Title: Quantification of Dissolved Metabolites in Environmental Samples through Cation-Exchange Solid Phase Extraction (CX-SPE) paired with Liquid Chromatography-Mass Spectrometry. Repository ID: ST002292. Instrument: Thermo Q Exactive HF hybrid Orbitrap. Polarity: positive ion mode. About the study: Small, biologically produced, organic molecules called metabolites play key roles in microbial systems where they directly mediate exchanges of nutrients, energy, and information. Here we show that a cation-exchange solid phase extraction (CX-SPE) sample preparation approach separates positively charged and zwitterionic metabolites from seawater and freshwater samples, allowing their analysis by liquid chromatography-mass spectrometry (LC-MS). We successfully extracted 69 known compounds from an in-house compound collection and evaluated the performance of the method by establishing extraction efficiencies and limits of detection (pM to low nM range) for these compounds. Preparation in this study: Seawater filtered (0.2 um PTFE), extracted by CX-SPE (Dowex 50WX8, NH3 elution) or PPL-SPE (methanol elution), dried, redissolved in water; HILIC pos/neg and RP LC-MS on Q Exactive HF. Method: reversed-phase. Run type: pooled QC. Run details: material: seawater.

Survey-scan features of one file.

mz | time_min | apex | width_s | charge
210.185 | 6.74 | 1.9e5 | 6 | 1
183.989 | 6.74 | 7.9e4 | 3 | -
109.023 | 6.74 | 2.2e5 | 209 | -
231.102 | 6.74 | 7.4e4 | 3 | -
102.092 | 6.76 | 1.8e5 | 22 | -
111.021 | 6.76 | 3.1e5 | 7 | -
217.089 | 6.76 | 1.2e5 | 3 | -
172.038 | 6.77 | 4.9e4 | 123 | -
188.071 | 6.77 | 4.6e4 | 2 | -
200.107 | 6.78 | 5.8e4 | 5 | -
309.254 | 6.78 | 5.4e4 | 3 | -
183.989 | 6.78 | 6.6e4 | 2 | -
342.207 | 6.78 | 6.1e4 | 12 | -
272.998 | 6.78 | 4.5e4 | 131 | -
235.097 | 6.79 | 5.2e4 | 3 | -
217.089 | 6.80 | 1.2e5 | 14 | -
305.207 | 6.80 | 1.0e5 | 71 | -
235.181 | 6.80 | 5.2e4 | 3 | -
94.546 | 6.81 | 9.3e4 | 29 | -
254.175 | 6.82 | 6.5e4 | 3 | -
368.150 | 6.82 | 5.1e4 | 18 | -
299.233 | 6.82 | 5.6e4 | 3 | -
249.206 | 6.83 | 5.3e4 | 4 | -
194.064 | 6.84 | 1.3e5 | 4 | -
189.091 | 6.85 | 6.3e4 | 4 | -
223.125 | 6.86 | 1.4e5 | 4 | 1
209.077 | 6.86 | 1.0e5 | 32 | -
394.202 | 6.86 | 8.0e4 | 9 | 1
309.254 | 6.87 | 6.1e4 | 3 | -
226.200 | 6.87 | 6.0e4 | 9 | -
135.096 | 6.88 | 7.4e4 | 2 | -
134.090 | 6.88 | 2.1e5 | 3 | -
302.185 | 6.88 | 7.5e4 | 2 | -
195.118 | 6.88 | 4.5e4 | 3 | -
133.084 | 6.89 | 1.4e5 | 3 | -
230.085 | 6.89 | 1.0e5 | 4 | -
196.059 | 6.89 | 9.4e4 | 3 | -
211.596 | 6.89 | 7.7e4 | 3 | -
301.179 | 6.89 | 9.6e4 | 3 | -
135.097 | 6.89 | 7.5e4 | 2 | -
298.157 | 6.90 | 3.7e5 | 3 | 1
230.096 | 6.90 | 5.3e4 | 2 | -
294.999 | 6.90 | 4.6e4 | 3 | -
211.133 | 6.91 | 4.5e4 | 4 | -
209.100 | 6.91 | 1.1e5 | 4 | -
312.196 | 6.91 | 6.8e4 | 14 | -
165.070 | 6.91 | 6.2e4 | 64 | -
102.041 | 6.92 | 6.3e4 | 3 | -
130.065 | 6.92 | 4.8e4 | 5 | -
201.187 | 6.92 | 5.8e4 | 2 | -
163.075 | 6.94 | 3.8e5 | 4 | 1
261.110 | 6.94 | 3.3e5 | 3 | 1
181.122 | 6.94 | 1.7e5 | 4 | -
221.163 | 6.94 | 9.8e4 | 4 | -
200.178 | 6.94 | 7.9e4 | 3 | -
111.021 | 6.95 | 3.3e5 | 17 | -
205.086 | 6.95 | 1.5e5 | 3 | -
227.128 | 6.95 | 7.1e4 | 3 | -
244.191 | 6.96 | 2.6e5 | 3 | 1
183.989 | 6.97 | 5.5e4 | 4 | -
175.075 | 6.97 | 6.3e4 | 4 | -
246.170 | 6.98 | 6.3e4 | 4 | -
246.243 | 6.99 | 7.4e4 | 10 | -
111.537 | 7.00 | 7.6e4 | 7 | -
196.017 | 7.01 | 2.3e5 | 132 | -
163.112 | 7.01 | 7.7e4 | 5 | -
192.138 | 7.02 | 4.0e5 | 3 | 1
98.995 | 7.02 | 1.3e5 | 237 | -
387.088 | 7.03 | 7.1e4 | 9 | -
380.186 | 7.03 | 5.0e4 | 9 | -
438.083 | 7.03 | 3.5e5 | 9 | 1
183.989 | 7.04 | 5.9e4 | 6 | -
350.175 | 7.04 | 7.7e4 | 19 | -
163.075 | 7.05 | 3.4e5 | 3 | -
239.128 | 7.06 | 3.8e5 | 3 | 1
284.186 | 7.06 | 3.0e5 | 3 | 1
336.196 | 7.06 | 2.1e5 | 3 | 1
189.091 | 7.06 | 9.7e4 | 3 | -
180.068 | 7.06 | 5.1e4 | 3 | -
105.034 | 7.06 | 6.9e4 | 4 | -
299.164 | 7.07 | 1.1e5 | 2 | -
109.102 | 7.07 | 6.4e4 | 5 | -
155.107 | 7.07 | 5.7e4 | 7 | -
183.065 | 7.07 | 1.3e5 | 3 | -
219.102 | 7.07 | 4.7e4 | 9 | -
111.021 | 7.08 | 3.5e5 | 8 | -
298.157 | 7.08 | 3.2e5 | 3 | -
185.154 | 7.08 | 1.6e5 | 3 | -
241.141 | 7.08 | 9.4e4 | 3 | -
230.096 | 7.08 | 6.5e4 | 3 | -
157.122 | 7.09 | 1.1e5 | 3 | -
300.217 | 7.09 | 7.0e4 | 3 | -
272.186 | 7.09 | 5.1e4 | 3 | -
191.107 | 7.09 | 6.7e4 | 4 | -
284.961 | 7.09 | 6.4e4 | 3 | -
286.958 | 7.09 | 5.9e4 | 3 | -
153.091 | 7.09 | 5.6e4 | 3 | -
102.041 | 7.10 | 5.6e4 | 3 | -
229.069 | 7.10 | 5.3e4 | 8 | -
255.159 | 7.10 | 4.5e4 | 3 | -
